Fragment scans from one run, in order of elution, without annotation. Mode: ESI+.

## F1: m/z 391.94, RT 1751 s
148.85 / 88, 166.61 / 49, 259.51 / 4, 260.37 / 35, 278.66 / 100

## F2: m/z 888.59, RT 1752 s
272.78 / 37, 429.09 / 62, 474.40 / 100, 496.86 / 17, 498.49 / 28, 562.17 / 21, 604.13 / 19, 661.22 / 9, 685.75 / 35, 739.12 / 13, 748.29 / 68, 754.96 / 20, 755.95 / 28, 871.02 / 21, 880.35 / 26, 888.53 / 35

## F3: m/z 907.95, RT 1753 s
284.53 / 5, 298.44 / 6, 325.04 / 5, 326.10 / 6, 340.74 / 6, 354.76 / 35, 355.74 / 27, 356.81 / 7, 358.35 / 30, 359.48 / 13, 360.40 / 10, 372.36 / 5, 428.75 / 100, 429.73 / 78, 430.75 / 11, 502.65 / 7, 503.64 / 6, 889.50 / 8, 906.33 / 8, 908.25 / 5

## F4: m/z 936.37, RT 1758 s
351.24 / 48, 355.31 / 31, 451.38 / 32, 477.03 / 31, 505.05 / 68, 545.20 / 30, 545.90 / 100, 546.73 / 35, 564.81 / 70, 587.34 / 30, 645.24 / 29, 686.11 / 30, 771.15 / 76, 773.43 / 35, 791.64 / 29, 883.57 / 38, 901.19 / 56, 902.78 / 53, 914.78 / 41, 917.46 / 50, 919.03 / 31, 936.28 / 68

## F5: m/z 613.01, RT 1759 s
267.74 / 25, 305.36 / 39, 356.52 / 76, 385.76 / 20, 417.21 / 57, 460.83 / 38, 483.60 / 45, 496.56 / 88, 552.58 / 32, 566.91 / 28, 574.68 / 83, 579.67 / 20, 592.44 / 17, 597.29 / 100, 610.11 / 32

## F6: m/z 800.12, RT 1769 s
409.98 / 28, 661.09 / 8, 680.58 / 81, 716.27 / 27, 719.23 / 28, 752.45 / 5, 800.26 / 100

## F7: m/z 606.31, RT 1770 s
410.35 / 9, 493.01 / 17, 493.67 / 27, 549.14 / 56, 549.77 / 100, 594.95 / 6

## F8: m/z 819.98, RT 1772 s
416.85 / 32, 428.61 / 18, 465.17 / 47, 467.36 / 21, 489.89 / 37, 491.72 / 100, 516.17 / 11, 608.18 / 11, 701.92 / 8, 713.53 / 24, 739.09 / 88, 756.38 / 96, 777.09 / 20, 801.93 / 41, 802.79 / 7

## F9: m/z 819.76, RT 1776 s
308.83 / 21, 336.30 / 14, 354.36 / 14, 431.92 / 12, 482.05 / 23, 623.71 / 93, 653.06 / 29, 732.79 / 8, 757.10 / 24, 764.89 / 11, 767.18 / 12, 786.83 / 19, 819.89 / 100

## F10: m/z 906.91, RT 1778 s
298.67 / 4, 324.92 / 8, 340.69 / 7, 354.79 / 25, 355.73 / 7, 358.36 / 27, 359.34 / 5, 428.72 / 100, 429.69 / 17

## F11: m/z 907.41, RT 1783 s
298.43 / 7, 325.07 / 5, 354.76 / 32, 355.80 / 9, 358.39 / 25, 428.70 / 100, 429.74 / 26, 888.79 / 6, 905.77 / 32

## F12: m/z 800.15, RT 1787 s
401.95 / 18, 524.89 / 14, 597.42 / 26, 605.70 / 19, 728.97 / 43, 742.35 / 25, 763.32 / 100, 777.64 / 5, 781.63 / 13, 784.79 / 18

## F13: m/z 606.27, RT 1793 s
410.07 / 5, 493.26 / 26, 549.44 / 100, 550.24 / 9, 594.84 / 5

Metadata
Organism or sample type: Pseudomonas aeruginosa
Mass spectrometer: LCQ Advantage
Study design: Pseudomonas aeruginosa PA14 was grown with or without the bile acid taurolithocholic acid (TLCA) to see how it alters specialized metabolism. Extracts were separated into fractions A-G and analysed by tandem MS, with media-only and media plus TLCA controls.
This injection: strain: PA14; treatment: untreated
Project: Biofilm inhibitor taurolithocholic acid alters colony morphology, specialized metabolism, and virulence of Pseudomonas aeruginosa
Accession: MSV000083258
